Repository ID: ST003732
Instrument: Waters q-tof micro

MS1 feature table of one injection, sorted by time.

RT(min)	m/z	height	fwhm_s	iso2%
9.52	1114.049	1.9e3	5	-
9.52	1141.062	1.5e3	3	-
9.52	1077.976	8.4e3	3	32
9.52	1093.951	6.9e3	3	-
9.53	1095.972	2.8e3	1	14
9.54	1051.958	3.5e3	3	-
9.54	430.911	1.6e3	6	-
9.55	1047.005	8.9e3	3	30
9.55	1067.935	3.1e3	3	31
9.55	430.912	1.6e3	5	-
9.55	1067.927	3.0e3	2	33
9.56	1048.988	1.4e3	1	-
9.57	940.882	3.5e3	2	29
9.57	961.809	1.9e3	1	15
9.57	916.867	1.4e3	2	-
9.57	1049.017	1.7e3	1	-
9.58	935.793	1.6e3	3	33
9.58	914.865	4.3e3	2	-
9.58	664.456	2.9e3	15	-
9.58	1020.985	2.2e3	2	-
9.58	961.822	1.8e3	1	-
9.58	966.895	1.7e3	2	39
9.58	888.849	3.2e3	2	22
9.58	862.834	1.8e3	3	-
9.58	919.820	1.4e3	2	-
9.59	1088.033	2.8e3	2	-
9.59	1087.038	2.2e3	2	-
9.59	369.351	9.5e3	3	-
9.59	326.376	1.4e3	5	-
9.59	181.033	1.3e3	3	-
9.60	1087.023	1.8e3	2	-
9.63	301.141	2.4e3	28	-
9.63	1134.031	1.4e3	1	-
9.64	1153.080	1.5e3	4	-
9.65	1147.997	4.0e3	3	31
9.65	1154.084	1.9e3	3	-
9.65	1153.093	1.5e3	3	-
9.65	1127.071	8.0e3	3	41
9.65	1132.022	4.1e3	2	-
9.67	1106.009	5.5e3	3	40
9.67	1121.981	4.7e3	3	44
9.68	1096.969	1.8e3	2	-
9.68	1075.037	6.4e3	3	29
9.68	1079.992	3.2e3	3	-
9.69	1095.966	3.1e3	3	-
9.75	890.867	1.9e3	3	-
9.76	326.378	1.5e3	19	-
9.76	1059.044	1.4e3	2	-
9.77	369.352	8.8e3	3	-
9.77	885.783	2.0e3	2	-
9.77	1037.984	1.6e3	2	-
9.77	864.853	3.4e3	2	31
9.77	885.774	1.9e3	3	-
9.77	1033.027	1.7e3	2	-
9.78	1155.098	2.0e3	4	-
9.79	1156.101	1.9e3	3	-
9.80	1150.012	2.2e3	2	43
9.80	1134.040	2.0e3	3	-
9.80	1129.089	4.4e3	3	-
9.82	1103.067	2.9e3	2	32
9.82	1123.995	1.3e3	3	38
9.85	181.035	1.6e3	22	-
9.89	239.149	1.4e3	5	-
9.90	1066.028	1.5e3	2	-
9.91	664.452	1.6e3	2	-
9.91	1061.054	1.4e3	2	23
9.92	892.878	1.4e3	2	-
9.92	369.352	4.5e3	3	9
